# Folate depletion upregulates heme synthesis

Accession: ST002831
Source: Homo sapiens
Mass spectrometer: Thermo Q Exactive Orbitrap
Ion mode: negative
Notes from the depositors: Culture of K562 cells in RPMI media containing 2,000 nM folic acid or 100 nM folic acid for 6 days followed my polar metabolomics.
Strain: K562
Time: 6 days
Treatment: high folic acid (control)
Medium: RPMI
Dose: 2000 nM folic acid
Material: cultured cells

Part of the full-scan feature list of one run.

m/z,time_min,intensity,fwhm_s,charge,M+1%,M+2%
164.035,2.43,1.7e5,28,-,-,-
315.055,2.43,1.3e5,15,-,-,-
242.103,2.43,1.2e5,14,-,-,-
300.036,2.45,3.5e5,28,1,24,-
190.975,2.46,7.5e5,13,-,-,-
232.046,2.46,6.3e5,23,-,-,-
172.991,2.46,5.4e5,9,-,-,-
355.067,2.46,3.4e5,12,-,-,-
217.035,2.46,3.4e5,19,-,-,-
281.041,2.46,2.7e5,11,-,-,-
213.051,2.46,2.7e5,24,-,-,-
311.052,2.46,2.6e5,17,-,-,-
173.057,2.46,2.3e5,9,-,-,-
192.972,2.46,2.2e5,11,-,-,-
362.073,2.46,2.1e5,39,-,-,-
266.030,2.46,2.0e5,14,-,-,-
137.035,2.46,1.5e5,13,-,-,-
115.004,2.46,1.3e5,11,-,-,-
807.598,2.46,1.3e5,15,-,-,-
301.020,2.46,1.2e5,11,-,-,-
130.051,2.46,1.1e5,17,-,-,-
748.533,2.46,1.1e5,9,-,-,-
417.115,2.46,9.4e4,26,-,-,-
287.060,2.46,9.1e4,9,-,-,-
282.910,2.46,9.1e4,6,-,-,-
241.048,2.46,8.7e4,6,-,-,-
196.061,2.50,8.1e5,17,-,-,-
314.052,2.50,6.4e5,26,-,-,-
123.020,2.50,3.9e5,13,-,-,-
318.083,2.50,2.8e5,18,-,-,-
259.009,2.50,2.7e5,13,-,-,-
166.038,2.50,2.4e5,11,-,-,-
218.067,2.50,1.8e5,24,-,-,-
151.040,2.50,1.7e5,13,-,-,-
251.031,2.50,1.5e5,15,-,-,-
341.063,2.50,1.5e5,24,-,-,-
339.036,2.50,1.4e5,5,-,-,-
329.041,2.50,1.4e5,10,-,-,-
166.015,2.50,1.3e5,9,-,-,-
239.020,2.52,6.7e5,12,1,17,-
